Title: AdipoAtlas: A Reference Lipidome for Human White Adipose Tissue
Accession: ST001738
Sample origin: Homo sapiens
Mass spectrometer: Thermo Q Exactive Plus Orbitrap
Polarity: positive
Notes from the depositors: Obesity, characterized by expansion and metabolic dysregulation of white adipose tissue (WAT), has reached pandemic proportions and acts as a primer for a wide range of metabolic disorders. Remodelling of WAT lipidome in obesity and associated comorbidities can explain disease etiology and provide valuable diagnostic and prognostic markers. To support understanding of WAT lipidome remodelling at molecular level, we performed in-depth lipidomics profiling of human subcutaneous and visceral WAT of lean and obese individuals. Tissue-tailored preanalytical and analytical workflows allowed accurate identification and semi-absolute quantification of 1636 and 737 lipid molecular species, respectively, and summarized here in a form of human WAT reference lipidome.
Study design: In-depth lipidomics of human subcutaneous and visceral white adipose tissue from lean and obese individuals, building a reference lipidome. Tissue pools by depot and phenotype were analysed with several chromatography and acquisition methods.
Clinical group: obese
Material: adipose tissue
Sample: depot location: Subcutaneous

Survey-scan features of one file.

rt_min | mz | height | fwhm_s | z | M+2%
1.67 | 320.243 | 3.7e5 | 6 | - | -
1.67 | 185.117 | 3.2e5 | 5 | - | -
1.67 | 431.198 | 2.8e5 | 6 | - | -
1.67 | 520.879 | 2.7e5 | 12 | - | -
1.67 | 768.028 | 2.6e5 | 20 | - | -
1.67 | 290.189 | 2.5e5 | 10 | - | -
1.67 | 575.897 | 2.4e5 | 15 | - | -
1.67 | 414.337 | 2.2e5 | 15 | - | -
1.68 | 434.286 | 1.3e6 | 11 | - | -
1.68 | 506.361 | 1.2e6 | 11 | 1 | -
1.68 | 780.538 | 1.0e6 | 20 | 2 | -
1.68 | 499.335 | 9.3e5 | 23 | - | -
1.68 | 463.844 | 6.6e5 | 13 | - | -
1.68 | 562.387 | 6.1e5 | 16 | 2 | -
1.68 | 278.186 | 4.8e5 | 9 | 2 | -
1.68 | 636.380 | 3.4e5 | 9 | - | -
1.68 | 597.408 | 2.3e5 | 15 | - | -
1.68 | 245.095 | 2.2e5 | 13 | - | -
1.69 | 367.207 | 7.2e5 | 11 | 1 | -
1.69 | 152.057 | 6.2e5 | 13 | - | -
1.69 | 201.997 | 4.8e5 | 60 | - | -
1.69 | 163.083 | 3.6e5 | 11 | - | -
1.69 | 493.293 | 3.2e5 | 9 | - | -
1.69 | 426.270 | 2.9e5 | 6 | - | -
1.69 | 368.228 | 2.6e5 | 5 | - | -
1.69 | 317.100 | 2.5e5 | 5 | - | -
1.69 | 536.834 | 2.5e5 | 13 | - | -
1.69 | 324.202 | 2.2e5 | 9 | - | -
1.70 | 217.050 | 8.8e5 | 32 | - | -
1.70 | 548.873 | 8.0e5 | 14 | 1 | -
1.70 | 301.126 | 7.9e5 | 6 | 1 | -
1.70 | 511.303 | 5.2e5 | 9 | 1 | -
1.70 | 171.102 | 3.8e5 | 8 | - | -
1.70 | 227.104 | 2.7e5 | 10 | - | -
1.70 | 167.093 | 2.6e5 | 10 | - | -
1.70 | 456.317 | 2.4e5 | 12 | - | -
1.70 | 166.072 | 2.4e5 | 10 | - | -
1.70 | 199.133 | 2.3e5 | 13 | - | -
1.71 | 158.978 | 6.6e5 | 53 | - | -
1.71 | 520.340 | 2.9e5 | 15 | - | -
1.72 | 185.065 | 3.9e5 | 9 | - | -
1.72 | 513.351 | 3.9e5 | 8 | - | -
1.72 | 199.097 | 3.2e5 | 8 | - | -
1.72 | 830.077 | 2.8e5 | 8 | 2 | -
1.72 | 766.523 | 1.4e6 | 19 | 2 | -
1.72 | 214.085 | 3.2e5 | 8 | - | -
1.72 | 163.968 | 2.3e5 | 35 | - | -
1.72 | 601.385 | 2.2e5 | 20 | - | -
1.72 | 300.281 | 2.2e5 | 15 | - | -
1.73 | 169.086 | 9.0e5 | 10 | 1 | -
1.73 | 161.968 | 7.6e5 | 109 | - | -
1.73 | 202.000 | 7.1e5 | 105 | - | -
1.73 | 418.264 | 5.2e5 | 14 | - | -
1.73 | 527.905 | 4.5e5 | 12 | 2 | -
1.73 | 535.865 | 3.2e5 | 9 | - | -
1.74 | 490.286 | 6.3e5 | 56 | - | -
1.74 | 214.096 | 2.6e5 | 8 | - | -
1.74 | 762.543 | 2.6e5 | 9 | - | -
1.74 | 342.254 | 2.5e5 | 5 | - | -
1.74 | 244.227 | 2.3e5 | 20 | - | -
1.74 | 966.656 | 2.2e5 | 11 | - | -
1.75 | 521.348 | 1.3e6 | 25 | - | -
1.75 | 153.091 | 3.6e5 | 13 | - | -
1.75 | 542.390 | 3.0e5 | 9 | - | -
1.75 | 764.559 | 2.5e5 | 9 | 1 | -
1.75 | 532.296 | 2.4e5 | 18 | - | -
1.78 | 492.847 | 1.6e6 | 12 | 2 | -
1.78 | 485.857 | 4.7e5 | 11 | - | -
1.78 | 829.575 | 3.4e5 | 11 | - | -
1.78 | 185.117 | 3.0e5 | 5 | - | -
1.78 | 584.902 | 2.9e5 | 8 | - | -
1.78 | 520.842 | 2.2e5 | 7 | - | -
1.78 | 478.330 | 2.1e5 | 9 | - | -
1.78 | 165.051 | 2.5e6 | 27 | 1 | -
1.78 | 565.283 | 1.9e6 | 17 | 1 | -
1.78 | 502.348 | 1.4e6 | 9 | 2 | -
1.78 | 803.053 | 1.2e6 | 21 | - | -
1.78 | 648.380 | 9.6e5 | 18 | - | -
1.78 | 570.887 | 6.8e5 | 14 | - | -
1.78 | 527.403 | 6.7e5 | 11 | - | -
1.78 | 816.567 | 6.4e5 | 17 | 2 | -
1.78 | 803.555 | 5.4e5 | 15 | - | -
1.78 | 535.364 | 4.6e5 | 12 | 1 | -
1.78 | 736.527 | 4.6e5 | 8 | - | -
1.78 | 184.062 | 3.4e5 | 24 | - | -
1.78 | 581.257 | 2.6e5 | 18 | - | -
1.78 | 513.889 | 2.6e5 | 8 | - | -
1.78 | 449.327 | 2.2e5 | 11 | - | -
1.78 | 320.958 | 2.2e5 | 35 | - | -
1.78 | 588.359 | 2.2e5 | 18 | - | -
1.79 | 340.259 | 1.2e6 | 29 | - | -
1.79 | 171.102 | 4.5e5 | 9 | - | -
1.79 | 467.384 | 2.6e5 | 6 | - | -
1.80 | 584.400 | 4.9e5 | 15 | - | -
1.80 | 177.091 | 3.2e5 | 6 | - | -
1.80 | 321.242 | 2.6e5 | 5 | - | -
1.81 | 431.313 | 2.1e6 | 6 | 1 | -
1.81 | 157.086 | 1.3e6 | 12 | - | -
1.81 | 454.389 | 1.0e6 | 6 | 1 | -
1.81 | 834.681 | 9.9e5 | 5 | 1 | 21
